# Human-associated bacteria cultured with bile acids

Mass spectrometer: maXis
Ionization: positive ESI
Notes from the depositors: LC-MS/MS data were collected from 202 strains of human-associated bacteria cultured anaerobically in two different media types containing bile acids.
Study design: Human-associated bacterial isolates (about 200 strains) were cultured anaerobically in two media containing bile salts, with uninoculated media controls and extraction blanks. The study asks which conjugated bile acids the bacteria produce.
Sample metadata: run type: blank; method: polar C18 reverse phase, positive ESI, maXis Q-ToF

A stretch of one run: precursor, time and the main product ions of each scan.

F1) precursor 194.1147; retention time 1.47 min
|| mass || Int. ||
|| 84.957 || 0.25 ||
|| 107.049 || 0.80 ||
|| 108.050 || 0.12 ||
|| 117.934 || 0.09 ||
|| 118.925 || 0.11 ||
|| 129.945 || 0.10 ||
|| 134.892 || 0.10 ||
|| 135.043 || 1.00 ||
|| 174.876 || 0.11 ||
|| 194.118 || 0.10 ||

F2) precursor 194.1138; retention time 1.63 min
|| mass || Int. ||
|| 77.000 || 0.11 ||
|| 79.056 || 0.14 ||
|| 96.944 || 0.15 ||
|| 107.050 || 1.00 ||
|| 118.944 || 0.10 ||
|| 133.019 || 0.11 ||
|| 135.043 || 1.00 ||
|| 139.965 || 0.10 ||
|| 154.073 || 0.14 ||
|| 174.982 || 0.10 ||

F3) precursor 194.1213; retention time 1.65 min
|| mass || Int. ||
|| 99.916 || 0.09 ||
|| 105.072 || 0.20 ||
|| 107.049 || 0.84 ||
|| 135.044 || 1.00 ||
|| 136.051 || 0.18 ||
|| 139.960 || 0.08 ||
|| 149.013 || 0.08 ||
|| 151.052 || 0.09 ||
|| 191.033 || 0.09 ||
|| 194.120 || 0.09 ||

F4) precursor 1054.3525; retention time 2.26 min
|| mass || Int. ||
|| 91.040 || 0.07 ||
|| 127.038 || 0.16 ||
|| 145.050 || 0.15 ||
|| 163.061 || 0.30 ||
|| 289.092 || 0.09 ||
|| 325.112 || 1.00 ||
|| 326.112 || 0.19 ||
|| 487.168 || 0.16 ||
|| 613.187 || 0.07 ||
|| 649.213 || 0.13 ||

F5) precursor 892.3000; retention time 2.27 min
|| mass || Int. ||
|| 85.028 || 0.06 ||
|| 86.033 || 0.07 ||
|| 127.042 || 0.05 ||
|| 145.048 || 0.27 ||
|| 163.061 || 0.46 ||
|| 325.113 || 1.00 ||
|| 326.113 || 0.10 ||
|| 487.166 || 0.21 ||
|| 587.586 || 0.05 ||
|| 650.221 || 0.05 ||

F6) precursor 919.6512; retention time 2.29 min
|| mass || Int. ||
|| 145.049 || 0.35 ||
|| 163.059 || 0.47 ||
|| 325.113 || 1.00 ||
|| 326.119 || 0.32 ||
|| 487.170 || 0.33 ||
|| 488.170 || 0.15 ||
|| 620.691 || 0.14 ||
|| 650.224 || 0.14 ||
|| 811.275 || 0.12 ||
|| 816.516 || 0.13 ||

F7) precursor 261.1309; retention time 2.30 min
|| mass || Int. ||
|| 84.079 || 0.08 ||
|| 117.065 || 0.07 ||
|| 128.943 || 0.07 ||
|| 131.088 || 0.09 ||
|| 150.895 || 0.08 ||
|| 211.864 || 0.09 ||
|| 214.013 || 0.08 ||
|| 258.873 || 0.08 ||
|| 259.120 || 0.12 ||
|| 261.132 || 1.00 ||

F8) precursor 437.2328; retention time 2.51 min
|| mass || Int. ||
|| 84.043 || 0.10 ||
|| 101.063 || 0.11 ||
|| 101.939 || 0.09 ||
|| 164.931 || 0.09 ||
|| 187.105 || 0.09 ||
|| 234.935 || 0.11 ||
|| 340.943 || 0.09 ||
|| 354.177 || 0.11 ||
|| 391.418 || 0.09 ||
|| 437.237 || 1.00 ||

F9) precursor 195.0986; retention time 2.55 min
|| mass || Int. ||
|| 91.052 || 0.14 ||
|| 107.049 || 0.64 ||
|| 113.960 || 0.12 ||
|| 117.075 || 0.08 ||
|| 135.043 || 1.00 ||
|| 137.963 || 0.09 ||
|| 140.987 || 0.10 ||
|| 162.083 || 0.10 ||
|| 171.956 || 0.09 ||
|| 179.967 || 0.09 ||

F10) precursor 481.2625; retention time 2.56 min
|| mass || Int. ||
|| 127.083 || 0.06 ||
|| 138.050 || 0.06 ||
|| 225.110 || 0.08 ||
|| 231.121 || 0.07 ||
|| 323.911 || 0.06 ||
|| 336.012 || 0.06 ||
|| 360.881 || 0.08 ||
|| 387.938 || 0.06 ||
|| 427.143 || 0.07 ||
|| 481.260 || 1.00 ||

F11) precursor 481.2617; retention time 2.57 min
|| mass || Int. ||
|| 102.091 || 0.06 ||
|| 190.965 || 0.06 ||
|| 287.036 || 0.07 ||
|| 292.981 || 0.09 ||
|| 316.886 || 0.07 ||
|| 325.895 || 0.09 ||
|| 326.982 || 0.06 ||
|| 377.989 || 0.06 ||
|| 429.189 || 0.06 ||
|| 481.264 || 1.00 ||

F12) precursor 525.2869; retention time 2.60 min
|| mass || Int. ||
|| 110.069 || 0.09 ||
|| 129.102 || 0.07 ||
|| 312.183 || 0.07 ||
|| 333.014 || 0.07 ||
|| 338.313 || 0.12 ||
|| 415.038 || 0.07 ||
|| 427.921 || 0.09 ||
|| 428.758 || 0.08 ||
|| 434.940 || 0.07 ||
|| 525.290 || 1.00 ||

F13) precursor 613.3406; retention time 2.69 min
|| mass || Int. ||
|| 82.054 || 0.11 ||
|| 156.077 || 0.15 ||
|| 198.174 || 0.13 ||
|| 211.155 || 0.13 ||
|| 313.194 || 0.11 ||
|| 350.877 || 0.11 ||
|| 360.991 || 0.09 ||
|| 409.943 || 0.10 ||
|| 538.666 || 0.11 ||
|| 613.336 || 1.00 ||

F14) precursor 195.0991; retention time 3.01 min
|| mass || Int. ||
|| 85.946 || 0.06 ||
|| 98.987 || 0.06 ||
|| 107.049 || 0.63 ||
|| 108.050 || 0.10 ||
|| 123.059 || 0.07 ||
|| 135.044 || 1.00 ||
|| 136.045 || 0.11 ||
|| 140.005 || 0.06 ||
|| 169.138 || 0.12 ||
|| 171.045 || 0.08 ||

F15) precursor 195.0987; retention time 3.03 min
|| mass || Int. ||
|| 85.946 || 0.07 ||
|| 107.048 || 0.32 ||
|| 107.084 || 0.17 ||
|| 108.930 || 0.06 ||
|| 109.078 || 0.09 ||
|| 116.990 || 0.08 ||
|| 121.100 || 0.07 ||
|| 135.043 || 1.00 ||
|| 150.069 || 0.06 ||
|| 162.107 || 0.10 ||

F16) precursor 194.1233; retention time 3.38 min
|| mass || Int. ||
|| 84.960 || 0.07 ||
|| 100.076 || 0.07 ||
|| 106.035 || 0.08 ||
|| 107.049 || 0.46 ||
|| 111.982 || 0.07 ||
|| 124.929 || 0.08 ||
|| 130.976 || 0.09 ||
|| 135.044 || 1.00 ||
|| 178.927 || 0.07 ||
|| 192.141 || 0.07 ||

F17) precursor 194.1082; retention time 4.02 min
|| mass || Int. ||
|| 85.947 || 0.08 ||
|| 107.049 || 0.32 ||
|| 109.061 || 0.08 ||
|| 112.007 || 0.08 ||
|| 135.045 || 1.00 ||
|| 136.012 || 0.09 ||
|| 136.046 || 0.20 ||
|| 137.048 || 0.08 ||
|| 153.046 || 0.08 ||
|| 159.012 || 0.07 ||

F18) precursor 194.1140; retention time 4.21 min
|| mass || Int. ||
|| 91.056 || 0.07 ||
|| 107.050 || 1.00 ||
|| 108.051 || 0.06 ||
|| 114.995 || 0.05 ||
|| 121.052 || 0.06 ||
|| 129.068 || 0.07 ||
|| 135.043 || 0.98 ||
|| 136.939 || 0.16 ||
|| 137.051 || 0.06 ||
|| 162.955 || 0.07 ||

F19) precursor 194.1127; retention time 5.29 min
|| mass || Int. ||
|| 79.052 || 0.07 ||
|| 105.067 || 0.07 ||
|| 107.050 || 0.76 ||
|| 108.054 || 0.18 ||
|| 113.008 || 0.11 ||
|| 135.043 || 1.00 ||
|| 136.048 || 0.14 ||
|| 136.099 || 0.09 ||
|| 137.051 || 0.06 ||
|| 186.989 || 0.06 ||

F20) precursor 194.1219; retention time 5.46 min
|| mass || Int. ||
|| 79.056 || 0.04 ||
|| 95.054 || 0.06 ||
|| 105.045 || 0.04 ||
|| 107.050 || 0.54 ||
|| 108.052 || 0.12 ||
|| 120.045 || 0.06 ||
|| 135.044 || 1.00 ||
|| 136.050 || 0.07 ||
|| 138.966 || 0.06 ||
|| 174.894 || 0.04 ||

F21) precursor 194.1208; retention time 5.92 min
|| mass || Int. ||
|| 107.048 || 0.64 ||
|| 108.053 || 0.11 ||
|| 135.044 || 1.00 ||
|| 135.104 || 0.06 ||
|| 136.052 || 0.13 ||
|| 137.139 || 0.05 ||
|| 154.070 || 0.08 ||
|| 194.122 || 0.13 ||

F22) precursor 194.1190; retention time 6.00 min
|| mass || Int. ||
|| 77.040 || 0.09 ||
|| 92.903 || 0.07 ||
|| 107.048 || 0.51 ||
|| 110.081 || 0.08 ||
|| 135.044 || 1.00 ||
|| 136.049 || 0.06 ||
|| 136.075 || 0.07 ||
|| 137.045 || 0.09 ||
|| 170.998 || 0.11 ||
|| 194.118 || 0.14 ||

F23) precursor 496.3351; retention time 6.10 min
|| mass || Int. ||
|| 98.984 || 0.09 ||
|| 128.953 || 0.14 ||
|| 158.968 || 0.12 ||
|| 184.074 || 1.00 ||
|| 184.108 || 0.10 ||
|| 184.898 || 0.10 ||
|| 185.075 || 0.09 ||
|| 203.906 || 0.08 ||
|| 358.790 || 0.09 ||
|| 366.239 || 0.08 ||

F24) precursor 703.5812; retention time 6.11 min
|| mass || Int. ||
|| 80.946 || 0.07 ||
|| 85.029 || 0.08 ||
|| 90.975 || 0.12 ||
|| 184.073 || 1.00 ||
|| 226.949 || 0.33 ||
|| 260.985 || 0.11 ||
|| 362.912 || 0.07 ||
|| 388.993 || 0.08 ||
|| 474.809 || 0.09 ||
|| 544.017 || 0.08 ||

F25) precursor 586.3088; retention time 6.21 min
|| mass || Int. ||
|| 86.091 || 0.10 ||
|| 104.107 || 0.57 ||
|| 146.984 || 0.11 ||
|| 155.010 || 0.10 ||
|| 274.951 || 0.11 ||
|| 313.273 || 0.12 ||
|| 437.194 || 0.11 ||
|| 459.253 || 1.00 ||
|| 460.259 || 0.11 ||
|| 518.328 || 0.38 ||

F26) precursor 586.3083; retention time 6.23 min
|| mass || Int. ||
|| 86.095 || 0.16 ||
|| 104.106 || 0.13 ||
|| 146.982 || 0.27 ||
|| 439.781 || 0.12 ||
|| 444.723 || 0.08 ||
|| 459.246 || 1.00 ||
|| 460.249 || 0.32 ||
|| 461.240 || 0.08 ||
|| 518.320 || 0.20 ||
|| 519.324 || 0.15 ||

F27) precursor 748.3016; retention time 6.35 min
|| mass || Int. ||
|| 104.105 || 0.09 ||
|| 184.073 || 1.00 ||
|| 200.957 || 0.10 ||
|| 204.083 || 0.11 ||
|| 336.922 || 0.16 ||
|| 384.884 || 0.08 ||
|| 404.913 || 0.10 ||
|| 486.947 || 0.08 ||
|| 544.334 || 0.31 ||
|| 649.643 || 0.09 ||

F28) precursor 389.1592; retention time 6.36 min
|| mass || Int. ||
|| 91.054 || 0.40 ||
|| 211.024 || 0.77 ||
|| 229.035 || 0.74 ||
|| 247.046 || 0.95 ||
|| 248.042 || 0.32 ||
|| 287.054 || 0.47 ||
|| 288.055 || 0.26 ||
|| 305.064 || 0.68 ||
|| 306.069 || 0.25 ||
|| 323.076 || 1.00 ||

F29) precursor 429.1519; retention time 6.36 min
|| mass || Int. ||
|| 86.098 || 0.09 ||
|| 90.976 || 0.36 ||
|| 111.085 || 0.10 ||
|| 158.968 || 0.15 ||
|| 215.087 || 0.10 ||
|| 226.951 || 0.25 ||
|| 294.969 || 0.10 ||
|| 311.296 || 1.00 ||
|| 312.300 || 0.14 ||
|| 427.297 || 0.11 ||

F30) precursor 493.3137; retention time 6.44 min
|| mass || Int. ||
|| 88.994 || 0.01 ||
|| 104.107 || 0.02 ||
|| 112.051 || 0.01 ||
|| 125.001 || 0.02 ||
|| 171.065 || 0.02 ||
|| 184.073 || 0.16 ||
|| 233.112 || 0.01 ||
|| 262.106 || 0.01 ||
|| 381.191 || 0.02 ||
|| 493.314 || 1.00 ||

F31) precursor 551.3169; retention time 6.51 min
|| mass || Int. ||
|| 123.053 || 0.15 ||
|| 184.074 || 0.11 ||
|| 259.112 || 0.10 ||
|| 351.311 || 0.11 ||
|| 368.083 || 0.10 ||
|| 400.889 || 0.09 ||
|| 403.247 || 0.11 ||
|| 484.284 || 0.10 ||
|| 540.935 || 0.11 ||
|| 551.320 || 1.00 ||

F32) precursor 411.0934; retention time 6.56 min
|| mass || Int. ||
|| 125.006 || 0.07 ||
|| 142.134 || 0.09 ||
|| 184.072 || 0.17 ||
|| 186.079 || 0.06 ||
|| 231.112 || 0.07 ||
|| 259.091 || 0.07 ||
|| 265.272 || 0.07 ||
|| 351.143 || 0.06 ||
|| 409.293 || 0.09 ||
|| 411.095 || 1.00 ||

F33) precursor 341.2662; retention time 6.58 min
|| mass || Int. ||
|| 80.948 || 0.09 ||
|| 85.101 || 0.05 ||
|| 93.073 || 0.05 ||
|| 137.134 || 0.06 ||
|| 139.110 || 0.05 ||
|| 184.073 || 0.12 ||
|| 264.274 || 0.14 ||
|| 325.184 || 0.04 ||
|| 339.243 || 0.04 ||
|| 341.265 || 1.00 ||

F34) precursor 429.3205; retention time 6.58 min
|| mass || Int. ||
|| 83.087 || 0.02 ||
|| 90.977 || 0.15 ||
|| 91.977 || 0.02 ||
|| 158.963 || 0.10 ||
|| 208.929 || 0.02 ||
|| 226.954 || 0.01 ||
|| 294.098 || 0.02 ||
|| 384.210 || 0.02 ||
|| 427.309 || 0.04 ||
|| 429.318 || 1.00 ||

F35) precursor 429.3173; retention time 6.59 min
|| mass || Int. ||
|| 82.944 || 0.02 ||
|| 90.977 || 0.09 ||
|| 128.111 || 0.02 ||
|| 158.963 || 0.11 ||
|| 182.892 || 0.04 ||
|| 198.060 || 0.03 ||
|| 266.096 || 0.02 ||
|| 339.161 || 0.04 ||
|| 426.888 || 0.02 ||
|| 429.318 || 1.00 ||

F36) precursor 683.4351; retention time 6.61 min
|| mass || Int. ||
|| 104.105 || 0.09 ||
|| 146.985 || 0.06 ||
|| 151.113 || 0.05 ||
|| 174.948 || 0.06 ||
|| 204.087 || 0.05 ||
|| 269.136 || 0.05 ||
|| 302.913 || 0.07 ||
|| 413.874 || 0.06 ||
|| 614.953 || 0.06 ||
|| 683.437 || 1.00 ||

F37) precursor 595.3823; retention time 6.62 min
|| mass || Int. ||
|| 121.029 || 0.06 ||
|| 123.083 || 0.09 ||
|| 184.888 || 0.15 ||
|| 200.953 || 0.09 ||
|| 252.876 || 0.12 ||
|| 260.090 || 0.10 ||
|| 271.144 || 0.10 ||
|| 284.154 || 0.06 ||
|| 526.292 || 0.09 ||
|| 595.382 || 1.00 ||

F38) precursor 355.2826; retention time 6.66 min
|| mass || Int. ||
|| 90.978 || 0.28 ||
|| 99.023 || 0.08 ||
|| 101.042 || 0.11 ||
|| 109.051 || 0.11 ||
|| 119.050 || 0.13 ||
|| 149.064 || 0.10 ||
|| 161.139 || 0.09 ||
|| 184.887 || 0.19 ||
|| 353.266 || 0.09 ||
|| 355.281 || 1.00 ||

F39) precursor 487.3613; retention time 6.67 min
|| mass || Int. ||
|| 102.089 || 0.02 ||
|| 123.083 || 0.03 ||
|| 153.129 || 0.02 ||
|| 240.233 || 0.02 ||
|| 278.256 || 0.03 ||
|| 456.356 || 0.02 ||
|| 484.472 || 0.06 ||
|| 485.341 || 0.06 ||
|| 485.402 || 0.03 ||
|| 487.360 || 1.00 ||

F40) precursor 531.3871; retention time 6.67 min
|| mass || Int. ||
|| 128.950 || 0.02 ||
|| 195.001 || 0.02 ||
|| 196.128 || 0.02 ||
|| 200.951 || 0.02 ||
|| 277.140 || 0.03 ||
|| 500.773 || 0.02 ||
|| 509.488 || 0.02 ||
|| 512.027 || 0.03 ||
|| 529.352 || 0.04 ||
|| 531.384 || 1.00 ||

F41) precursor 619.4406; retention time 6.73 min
|| mass || Int. ||
|| 264.269 || 0.09 ||
|| 292.929 || 0.08 ||
|| 353.952 || 0.06 ||
|| 393.969 || 0.08 ||
|| 455.981 || 0.12 ||
|| 475.998 || 0.09 ||
|| 477.991 || 0.15 ||
|| 540.011 || 0.31 ||
|| 541.002 || 0.08 ||
|| 619.438 || 1.00 ||

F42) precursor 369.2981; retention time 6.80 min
|| mass || Int. ||
|| 95.088 || 0.10 ||
|| 164.038 || 0.09 ||
|| 164.927 || 0.07 ||
|| 184.886 || 0.28 ||
|| 191.067 || 0.07 ||
|| 255.067 || 0.09 ||
|| 257.078 || 0.07 ||
|| 308.182 || 0.10 ||
|| 354.296 || 0.06 ||
|| 369.297 || 1.00 ||

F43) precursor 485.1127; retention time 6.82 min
|| mass || Int. ||
|| 89.080 || 0.02 ||
|| 101.061 || 0.02 ||
|| 181.156 || 0.02 ||
|| 225.043 || 0.03 ||
|| 232.925 || 0.02 ||
|| 283.265 || 0.03 ||
|| 284.041 || 0.02 ||
|| 301.058 || 0.03 ||
|| 483.287 || 0.03 ||
|| 485.114 || 1.00 ||

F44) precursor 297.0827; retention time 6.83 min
|| mass || Int. ||
|| 90.977 || 0.51 ||
|| 184.890 || 0.36 ||
|| 225.040 || 0.30 ||
|| 265.021 || 0.32 ||
|| 267.002 || 0.48 ||
|| 269.002 || 0.17 ||
|| 281.053 || 0.58 ||
|| 282.051 || 0.16 ||
|| 283.032 || 1.00 ||
|| 284.032 || 0.29 ||

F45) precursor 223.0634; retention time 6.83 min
|| mass || Int. ||
|| 102.947 || 0.16 ||
|| 154.068 || 0.14 ||
|| 167.992 || 0.14 ||
|| 180.071 || 0.18 ||
|| 185.065 || 0.24 ||
|| 190.020 || 0.16 ||
|| 191.005 || 0.40 ||
|| 207.034 || 0.32 ||
|| 209.012 || 1.00 ||
|| 210.002 || 0.20 ||

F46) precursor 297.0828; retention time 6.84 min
|| mass || Int. ||
|| 90.976 || 1.00 ||
|| 107.046 || 0.11 ||
|| 113.060 || 0.09 ||
|| 139.112 || 0.12 ||
|| 158.942 || 0.12 ||
|| 186.221 || 0.09 ||
|| 237.149 || 0.16 ||
|| 265.015 || 0.13 ||
|| 281.050 || 0.10 ||
|| 283.026 || 0.18 ||

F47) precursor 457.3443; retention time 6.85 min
|| mass || Int. ||
|| 90.978 || 0.11 ||
|| 128.951 || 0.14 ||
|| 133.024 || 0.11 ||
|| 184.894 || 0.13 ||
|| 199.036 || 0.11 ||
|| 291.198 || 0.09 ||
|| 385.191 || 0.12 ||
|| 455.335 || 0.13 ||
|| 455.416 || 0.09 ||
|| 457.349 || 1.00 ||

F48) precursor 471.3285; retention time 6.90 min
|| mass || Int. ||
|| 90.977 || 0.15 ||
|| 164.048 || 0.06 ||
|| 184.888 || 0.10 ||
|| 200.953 || 0.33 ||
|| 212.233 || 0.07 ||
|| 228.055 || 0.06 ||
|| 242.848 || 0.08 ||
|| 455.340 || 0.08 ||
|| 469.328 || 0.08 ||
|| 471.335 || 1.00 ||

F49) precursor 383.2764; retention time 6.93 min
|| mass || Int. ||
|| 80.049 || 0.06 ||
|| 86.097 || 0.05 ||
|| 124.050 || 0.06 ||
|| 135.119 || 0.10 ||
|| 179.107 || 0.07 ||
|| 184.076 || 0.15 ||
|| 184.886 || 0.13 ||
|| 201.034 || 0.05 ||
|| 206.999 || 0.06 ||
|| 383.279 || 1.00 ||

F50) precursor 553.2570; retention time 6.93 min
|| mass || Int. ||
|| 158.962 || 0.14 ||
|| 208.145 || 0.10 ||
|| 226.949 || 0.17 ||
|| 296.265 || 0.12 ||
|| 299.069 || 0.10 ||
|| 533.330 || 0.09 ||
|| 550.380 || 0.14 ||
|| 550.631 || 0.14 ||
|| 551.337 || 0.11 ||
|| 553.258 || 1.00 ||

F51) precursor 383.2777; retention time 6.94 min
|| mass || Int. ||
|| 80.946 || 0.06 ||
|| 82.067 || 0.08 ||
|| 97.106 || 0.07 ||
|| 134.031 || 0.12 ||
|| 167.055 || 0.07 ||
|| 175.068 || 0.08 ||
|| 184.075 || 0.18 ||
|| 185.076 || 0.08 ||
|| 229.125 || 0.07 ||
|| 383.278 || 1.00 ||

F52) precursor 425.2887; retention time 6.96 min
|| mass || Int. ||
|| 90.976 || 0.45 ||
|| 161.023 || 0.21 ||
|| 167.102 || 0.27 ||
|| 184.071 || 0.20 ||
|| 236.097 || 0.23 ||
|| 315.119 || 0.49 ||
|| 316.156 || 0.22 ||
|| 362.353 || 0.20 ||
|| 423.170 || 0.28 ||
|| 425.289 || 1.00 ||

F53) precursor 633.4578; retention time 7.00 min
|| mass || Int. ||
|| 90.976 || 0.15 ||
|| 128.953 || 0.05 ||
|| 158.965 || 0.30 ||
|| 200.954 || 0.06 ||
|| 226.952 || 0.59 ||
|| 264.272 || 0.19 ||
|| 294.867 || 0.09 ||
|| 294.939 || 0.08 ||
|| 630.601 || 0.05 ||
|| 633.458 || 1.00 ||

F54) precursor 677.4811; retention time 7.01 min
|| mass || Int. ||
|| 90.976 || 0.12 ||
|| 200.952 || 1.00 ||
|| 264.267 || 0.11 ||
|| 280.295 || 0.08 ||
|| 292.302 || 0.71 ||
|| 293.301 || 0.13 ||
|| 310.312 || 0.12 ||
|| 336.930 || 0.38 ||
|| 574.396 || 0.06 ||
|| 677.477 || 0.54 ||

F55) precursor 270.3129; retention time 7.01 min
|| mass || Int. ||
|| 85.025 || 0.02 ||
|| 85.100 || 0.02 ||
|| 114.125 || 0.02 ||
|| 177.179 || 0.02 ||
|| 184.210 || 0.06 ||
|| 185.208 || 0.02 ||
|| 186.091 || 0.02 ||
|| 186.221 || 0.39 ||
|| 197.050 || 0.03 ||
|| 270.316 || 1.00 ||

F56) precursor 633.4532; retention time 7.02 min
|| mass || Int. ||
|| 90.977 || 0.25 ||
|| 158.964 || 0.32 ||
|| 184.889 || 0.07 ||
|| 226.951 || 1.00 ||
|| 253.003 || 0.08 ||
|| 264.269 || 0.34 ||
|| 265.273 || 0.14 ||
|| 294.864 || 0.13 ||
|| 363.945 || 0.07 ||
|| 633.451 || 0.39 ||
